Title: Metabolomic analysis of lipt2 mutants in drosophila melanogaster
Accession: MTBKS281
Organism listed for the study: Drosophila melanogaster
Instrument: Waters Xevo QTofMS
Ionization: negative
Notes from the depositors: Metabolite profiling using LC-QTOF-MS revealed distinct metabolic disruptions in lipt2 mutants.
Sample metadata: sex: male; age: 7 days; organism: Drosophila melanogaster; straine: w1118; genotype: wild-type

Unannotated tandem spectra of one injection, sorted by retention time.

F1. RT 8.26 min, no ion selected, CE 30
323.0 = 100
59.0 = 45
565.0 = 38
603.0 = 30
100.9 = 23
640.9 = 16
141.0 = 15
157.0 = 15
108.9 = 13
162.8 = 13

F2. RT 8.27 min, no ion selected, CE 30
323.0 = 100
59.0 = 64
565.1 = 44
217.0 = 34
100.9 = 27
160.8 = 27
603.0 = 22
141.0 = 22
162.8 = 22
130.9 = 20

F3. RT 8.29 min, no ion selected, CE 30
59.0 = 100
323.0 = 100
100.9 = 78
116.9 = 57
141.0 = 52
127.0 = 39
108.9 = 35
92.9 = 26
162.8 = 26
603.0 = 26

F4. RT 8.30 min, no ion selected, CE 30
59.0 = 100
100.9 = 32
141.0 = 30
323.0 = 22
606.1 = 21
130.9 = 20
160.8 = 20
157.0 = 19
101.9 = 18
162.8 = 16

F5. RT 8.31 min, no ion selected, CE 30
606.1 = 100
59.0 = 66
100.9 = 59
644.0 = 52
99.9 = 41
162.8 = 38
323.0 = 38
87.0 = 28
141.0 = 28
385.0 = 28

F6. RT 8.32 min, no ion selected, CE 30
606.1 = 100
59.0 = 38
644.0 = 31
100.9 = 29
385.0 = 29
141.0 = 12
282.0 = 12
607.1 = 12
403.0 = 11
110.9 = 11

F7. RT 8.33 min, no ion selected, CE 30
606.1 = 100
644.0 = 47
385.0 = 28
59.0 = 20
607.1 = 18
100.9 = 17
403.0 = 14
160.8 = 13
323.0 = 13
282.0 = 13

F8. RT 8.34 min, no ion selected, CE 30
606.1 = 100
644.0 = 30
607.1 = 25
385.0 = 21
59.0 = 21
282.0 = 18
100.9 = 16
160.8 = 12
157.0 = 10
645.0 = 10

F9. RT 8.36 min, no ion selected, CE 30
606.1 = 100
644.0 = 45
607.1 = 22
385.0 = 20
59.0 = 16
100.9 = 16
282.0 = 16
682.0 = 12
362.0 = 11
666.0 = 8

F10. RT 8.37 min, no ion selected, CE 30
606.1 = 100
644.0 = 36
385.0 = 32
59.0 = 26
282.0 = 20
100.9 = 18
682.0 = 17
607.1 = 16
403.0 = 13
628.0 = 11

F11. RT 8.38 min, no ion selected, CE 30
606.1 = 100
644.0 = 60
59.0 = 36
607.1 = 29
385.0 = 28
100.9 = 27
116.9 = 19
85.0 = 14
99.9 = 14
162.8 = 14

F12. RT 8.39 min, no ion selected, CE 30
606.1 = 100
59.0 = 56
100.9 = 49
644.0 = 49
385.0 = 27
99.9 = 22
162.8 = 22
282.0 = 19
141.0 = 18
94.9 = 17
